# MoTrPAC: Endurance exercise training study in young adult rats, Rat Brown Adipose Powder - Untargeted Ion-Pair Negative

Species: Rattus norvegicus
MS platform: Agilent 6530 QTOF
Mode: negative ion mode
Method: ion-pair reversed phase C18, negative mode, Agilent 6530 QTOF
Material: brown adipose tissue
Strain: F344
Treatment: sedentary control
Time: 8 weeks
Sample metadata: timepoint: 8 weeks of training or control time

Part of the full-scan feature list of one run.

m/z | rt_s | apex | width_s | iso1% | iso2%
378.188 | 459 | 2.7e3 | 13 | - | -
558.955 | 459 | 2.1e3 | 12 | - | -
398.982 | 460 | 8.1e3 | 18 | - | -
143.992 | 460 | 7.2e3 | 17 | - | -
580.986 | 460 | 4.7e3 | 15 | - | -
358.949 | 460 | 4.1e3 | 16 | - | -
522.967 | 460 | 3.6e3 | 15 | 48 | -
356.993 | 460 | 2.8e3 | 13 | - | -
389.999 | 460 | 2.3e3 | 18 | - | -
472.146 | 460 | 2.3e3 | 14 | - | -
185.043 | 460 | 2.1e3 | 12 | - | -
59.015 | 461 | 1.1e4 | 28 | - | -
132.924 | 461 | 7.5e3 | 16 | - | -
306.050 | 461 | 5.6e3 | 7 | - | -
296.185 | 461 | 5.3e3 | 14 | - | -
587.003 | 461 | 4.7e3 | 14 | - | -
115.921 | 461 | 3.7e3 | 18 | - | -
343.969 | 461 | 2.9e3 | 17 | - | -
318.977 | 461 | 2.4e3 | 27 | - | -
261.029 | 461 | 2.1e3 | 18 | - | -
505.001 | 462 | 9.8e3 | 13 | - | -
463.012 | 462 | 9.1e3 | 16 | 22 | -
387.026 | 462 | 7.6e3 | 17 | - | -
316.980 | 462 | 5.7e3 | 17 | - | -
372.171 | 462 | 4.9e3 | 15 | 20 | -
469.028 | 462 | 3.9e3 | 18 | - | -
454.173 | 462 | 3.7e3 | 13 | - | -
482.987 | 462 | 3.5e3 | 17 | - | -
390.143 | 462 | 3.3e3 | 16 | - | -
562.984 | 462 | 3.0e3 | 13 | - | -
538.997 | 462 | 2.8e3 | 18 | - | -
215.921 | 462 | 2.6e3 | 9 | - | -
300.009 | 462 | 2.2e3 | 14 | - | -
464.990 | 462 | 2.2e3 | 27 | - | -
459.244 | 462 | 2.1e3 | 8 | - | -
325.015 | 463 | 1.1e4 | 7 | - | -
480.985 | 463 | 6.9e3 | 12 | - | -
219.978 | 463 | 5.7e3 | 19 | - | -
440.967 | 463 | 4.1e3 | 13 | - | -
223.021 | 463 | 3.5e3 | 13 | - | -
119.947 | 463 | 3.1e3 | 13 | - | -
546.989 | 463 | 3.1e3 | 14 | - | -
407.019 | 463 | 3.0e3 | 8 | - | -
483.961 | 463 | 2.5e3 | 17 | - | -
604.971 | 463 | 2.5e3 | 16 | - | -
622.975 | 463 | 2.5e3 | 26 | - | -
540.972 | 463 | 2.4e3 | 10 | - | -
258.992 | 463 | 2.4e3 | 14 | - | -
382.988 | 463 | 2.2e3 | 15 | - | -
489.020 | 463 | 2.2e3 | 4 | - | -
303.032 | 464 | 9.3e3 | 7 | 17 | -
305.024 | 464 | 8.2e3 | 13 | - | -
347.012 | 464 | 3.0e3 | 14 | - | -
299.159 | 464 | 2.7e3 | 13 | - | -
545.014 | 464 | 2.6e3 | 13 | - | -
418.094 | 464 | 2.3e3 | 5 | - | -
511.018 | 464 | 2.2e3 | 23 | - | -
520.991 | 464 | 2.2e3 | 13 | - | -
210.007 | 465 | 3.5e3 | 5 | - | -
457.150 | 465 | 2.1e3 | 14 | - | -
215.185 | 465 | 2.1e3 | 21 | - | -
259.022 | 466 | 7.2e3 | 14 | - | -
425.974 | 466 | 4.3e3 | 14 | - | -
363.009 | 466 | 3.6e3 | 12 | - | -
383.984 | 466 | 2.6e3 | 18 | 33 | -
344.000 | 467 | 4.0e3 | 7 | - | -
282.958 | 467 | 2.8e3 | 18 | - | -
237.951 | 467 | 2.6e3 | 21 | - | -
200.955 | 468 | 3.3e3 | 6 | - | -
222.952 | 468 | 3.3e3 | 7 | - | -
96.970 | 469 | 6.0e3 | 11 | - | -
168.991 | 469 | 3.8e3 | 7 | - | -
253.968 | 469 | 3.2e3 | 6 | - | -
599.985 | 471 | 3.0e3 | 6 | - | -
161.914 | 471 | 2.4e3 | 11 | - | -
515.008 | 472 | 9.0e3 | 6 | 19 | -
583.058 | 472 | 5.4e3 | 7 | 24 | -
861.025 | 472 | 5.3e3 | 6 | 21 | 17
509.017 | 472 | 3.4e3 | 7 | - | -
103.041 | 472 | 2.8e3 | 13 | - | -
524.981 | 472 | 2.8e3 | 10 | - | -
507.933 | 472 | 2.3e3 | 8 | - | -
449.057 | 473 | 9.7e3 | 5 | 18 | -
427.014 | 473 | 8.9e3 | 7 | 21 | -
429.988 | 473 | 8.7e3 | 7 | 16 | -
839.040 | 473 | 8.1e3 | 5 | 27 | 14
495.040 | 473 | 4.4e3 | 6 | - | -
1163.079 | 473 | 3.8e3 | 5 | 57 | -
511.037 | 473 | 3.8e3 | 6 | - | -
1031.031 | 473 | 3.8e3 | 5 | 46 | 22
1185.056 | 473 | 3.2e3 | 5 | 46 | 27
483.992 | 473 | 2.9e3 | 7 | 34 | -
706.994 | 473 | 2.8e3 | 6 | 30 | -
789.001 | 473 | 2.4e3 | 7 | - | -
471.038 | 473 | 2.4e3 | 6 | - | -
523.950 | 473 | 2.4e3 | 6 | - | -
528.016 | 473 | 2.3e3 | 4 | - | -
386.024 | 474 | 9.8e3 | 6 | - | -
423.970 | 474 | 8.9e3 | 6 | - | -
1009.048 | 474 | 7.9e3 | 6 | 41 | 19
748.006 | 474 | 6.4e3 | 6 | 32 | -
502.999 | 474 | 6.3e3 | 7 | - | -
438.969 | 474 | 6.1e3 | 6 | 19 | -
685.015 | 474 | 5.7e3 | 5 | 24 | 16
78.960 | 474 | 5.0e3 | 7 | - | -
691.028 | 474 | 5.0e3 | 6 | - | -
767.020 | 474 | 4.3e3 | 6 | - | -
441.946 | 474 | 3.9e3 | 6 | - | -
280.023 | 474 | 3.9e3 | 6 | - | -
1100.042 | 474 | 3.7e3 | 6 | 44 | -
211.001 | 474 | 3.6e3 | 6 | - | -
842.055 | 474 | 2.8e3 | 5 | - | -
1113.039 | 474 | 2.2e3 | 6 | - | -
504.940 | 474 | 2.2e3 | 7 | - | -
1166.090 | 474 | 2.1e3 | 4 | - | -
486.966 | 475 | 7.0e3 | 6 | 12 | -
302.003 | 475 | 4.3e3 | 7 | - | -
769.989 | 475 | 4.0e3 | 5 | - | -
481.017 | 475 | 3.9e3 | 6 | - | -
1094.025 | 475 | 3.4e3 | 9 | 51 | -
745.031 | 475 | 3.1e3 | 6 | 32 | -
832.985 | 475 | 3.1e3 | 6 | 35 | -
442.986 | 475 | 2.8e3 | 6 | - | -
747.065 | 475 | 2.4e3 | 6 | - | -
1116.005 | 475 | 2.2e3 | 8 | - | -
505.975 | 476 | 3.7e3 | 7 | - | -
508.950 | 476 | 3.1e3 | 6 | - | -
708.019 | 479 | 5.1e3 | 7 | 27 | -
214.167 | 479 | 4.5e3 | 7 | - | -
1056.041 | 479 | 4.1e3 | 5 | - | -
1019.049 | 479 | 3.6e3 | 4 | - | -
219.963 | 479 | 3.3e3 | 7 | - | -
983.924 | 479 | 3.1e3 | 9 | - | -
96.963 | 479 | 2.6e3 | 5 | - | -
1041.031 | 479 | 2.4e3 | 4 | - | -
717.018 | 480 | 9.1e3 | 7 | 25 | -
1034.061 | 480 | 6.0e3 | 5 | 40 | -
434.041 | 480 | 4.1e3 | 7 | 25 | -
1087.024 | 480 | 2.8e3 | 5 | - | -
1071.051 | 480 | 2.6e3 | 6 | - | -
1043.060 | 481 | 1.0e4 | 5 | 42 | 13
368.996 | 481 | 7.1e3 | 6 | 21 | -
444.981 | 481 | 4.9e3 | 7 | 28 | -
1065.041 | 481 | 4.7e3 | 6 | - | -
810.983 | 481 | 4.7e3 | 6 | - | -
78.954 | 481 | 4.2e3 | 7 | - | -
1049.070 | 481 | 3.7e3 | 6 | 56 | -
376.092 | 481 | 3.5e3 | 5 | - | -
466.002 | 481 | 3.0e3 | 5 | - | -
447.950 | 481 | 2.8e3 | 7 | - | -
754.009 | 481 | 2.7e3 | 5 | - | -
516.998 | 481 | 2.6e3 | 7 | - | -
433.033 | 481 | 2.3e3 | 5 | - | -
450.993 | 481 | 2.2e3 | 6 | - | -
795.975 | 481 | 2.2e3 | 6 | - | -
913.546 | 481 | 2.1e3 | 5 | - | -
1117.041 | 482 | 1.0e4 | 6 | 48 | 23
459.988 | 482 | 6.1e3 | 6 | 15 | -
446.934 | 482 | 5.9e3 | 6 | - | -
461.943 | 482 | 5.9e3 | 6 | - | -
1073.585 | 482 | 5.1e3 | 4 | - | -
1080.583 | 482 | 4.8e3 | 5 | 45 | -
899.069 | 482 | 4.4e3 | 5 | - | -
902.554 | 482 | 4.3e3 | 4 | 62 | -
1084.069 | 482 | 3.9e3 | 5 | 104 | -
1065.575 | 482 | 3.9e3 | 5 | 49 | -
910.060 | 482 | 3.4e3 | 5 | 77 | -
1076.566 | 482 | 3.3e3 | 6 | 108 | -
370.043 | 482 | 2.7e3 | 6 | - | -
918.050 | 482 | 2.6e3 | 5 | - | -
1126.038 | 482 | 2.4e3 | 5 | 40 | -
816.999 | 483 | 7.2e3 | 7 | 38 | -
1102.032 | 483 | 7.2e3 | 6 | - | -
1132.049 | 483 | 7.1e3 | 5 | - | -
462.961 | 483 | 4.5e3 | 6 | - | -
763.007 | 483 | 3.5e3 | 6 | - | -
769.018 | 483 | 2.5e3 | 5 | - | -
906.567 | 483 | 2.1e3 | 4 | - | -
832.009 | 484 | 7.3e3 | 6 | - | -
979.948 | 484 | 6.9e3 | 7 | - | -
59.010 | 484 | 2.3e3 | 7 | - | -
1134.050 | 484 | 2.1e3 | 6 | - | -
532.007 | 487 | 3.1e3 | 17 | - | -
301.980 | 489 | 2.2e3 | 22 | - | -
234.976 | 490 | 3.3e3 | 22 | - | -
219.978 | 491 | 4.7e3 | 23 | - | -
214.181 | 491 | 4.3e3 | 21 | - | -
299.006 | 491 | 3.7e3 | 23 | - | -
422.998 | 493 | 2.2e3 | 13 | - | -
141.017 | 494 | 2.8e3 | 22 | - | -
143.992 | 495 | 3.8e3 | 22 | - | -
161.914 | 496 | 3.8e3 | 17 | - | -
59.015 | 497 | 3.6e3 | 18 | - | -
381.009 | 497 | 2.9e3 | 23 | - | -
222.952 | 497 | 2.7e3 | 19 | - | -
463.010 | 497 | 2.5e3 | 13 | 21 | -
115.921 | 498 | 2.1e3 | 14 | - | -
225.927 | 499 | 4.6e3 | 21 | - | -
134.048 | 500 | 5.4e3 | 4 | - | -
356.104 | 500 | 3.0e3 | 4 | - | -
